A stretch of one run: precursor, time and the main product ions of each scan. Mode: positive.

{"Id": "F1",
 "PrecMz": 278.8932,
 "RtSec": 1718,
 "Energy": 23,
 "peak_list": {"53.8911": 0.56,"54.6232": 0.53,"72.2789": 0.47,"148.2319": 0.52,"160.6407": 0.55,"202.0657": 1.00}}

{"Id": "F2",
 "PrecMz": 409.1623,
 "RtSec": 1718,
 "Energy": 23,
 "peak_list": {"58.9443": 0.36,"63.9936": 0.34,"135.8593": 0.30,"236.7746": 0.33,"264.0780": 0.32,"318.7921": 0.34,"358.1043": 0.30,"374.2230": 0.30,"409.1629": 1.00}}

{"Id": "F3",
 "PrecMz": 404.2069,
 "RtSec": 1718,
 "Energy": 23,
 "peak_list": {"50.0517": 0.73,"148.1541": 0.81,"246.2549": 0.83,"311.0952": 1.00}}

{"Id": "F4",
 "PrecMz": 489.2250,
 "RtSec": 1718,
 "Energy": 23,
 "peak_list": {"84.9189": 0.11,"104.0034": 0.12,"132.8343": 0.10,"159.0099": 0.09,"489.2252": 1.00}}

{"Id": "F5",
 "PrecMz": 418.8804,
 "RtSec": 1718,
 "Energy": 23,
 "peak_list": {"54.0199": 0.92,"106.1165": 0.86,"119.1403": 1.00,"121.0393": 0.82,"137.0266": 0.86,"238.0221": 0.89,"298.8628": 0.91}}

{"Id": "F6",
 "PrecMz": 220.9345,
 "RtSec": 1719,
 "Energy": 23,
 "peak_list": {"90.9767": 1.00,"202.0657": 0.48,"214.7653": 0.25}}

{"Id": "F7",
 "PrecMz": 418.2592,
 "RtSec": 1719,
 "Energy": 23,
 "peak_list": {"53.9125": 0.91,"63.8828": 0.92,"163.8241": 0.90,"245.3104": 0.92,"298.3582": 1.00,"306.1461": 0.95,"315.8870": 0.86,"355.3353": 0.92,"357.3627": 0.89,"367.7128": 0.88}}

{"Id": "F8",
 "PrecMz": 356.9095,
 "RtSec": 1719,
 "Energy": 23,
 "peak_list": {"102.8493": 0.75,"272.3385": 1.00,"287.0073": 0.88}}

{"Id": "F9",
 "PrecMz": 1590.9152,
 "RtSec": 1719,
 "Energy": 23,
 "peak_list": {"169.5215": 0.78,"300.9442": 0.74,"810.2911": 0.83,"909.7408": 0.83,"1001.4213": 0.76,"1400.1201": 1.00}}

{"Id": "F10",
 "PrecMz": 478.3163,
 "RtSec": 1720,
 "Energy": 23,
 "peak_list": {"65.0261": 0.42,"74.0977": 0.59,"83.0557": 0.43,"202.0655": 1.00,"304.6808": 0.53,"336.9132": 0.54,"433.7849": 0.47}}

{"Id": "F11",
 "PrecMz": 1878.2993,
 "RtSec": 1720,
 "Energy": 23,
 "peak_list": {"182.9325": 0.76,"213.6196": 0.72,"332.1129": 0.78,"361.9620": 0.80,"542.1564": 0.80,"552.7225": 0.77,"862.5798": 0.91,"982.6408": 0.77,"1003.3649": 0.89,"1214.2375": 1.00}}

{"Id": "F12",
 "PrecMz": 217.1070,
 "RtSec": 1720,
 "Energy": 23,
 "peak_list": {"64.0631": 0.22,"77.0866": 0.19,"92.9476": 0.20,"155.0703": 0.19,"217.1063": 1.00}}

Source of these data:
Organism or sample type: Homo sapiens
MS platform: Thermo Orbitrap Exploris 240
Preparation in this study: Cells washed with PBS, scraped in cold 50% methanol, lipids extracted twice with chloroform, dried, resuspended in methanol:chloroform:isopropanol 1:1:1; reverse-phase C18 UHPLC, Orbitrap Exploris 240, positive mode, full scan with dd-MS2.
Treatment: mock infection
Time: 72 hours post infection
Material: cultured fibroblast cells
Strain: HFF-hTERT fibroblasts
Sample: infection status: Uninfected
Data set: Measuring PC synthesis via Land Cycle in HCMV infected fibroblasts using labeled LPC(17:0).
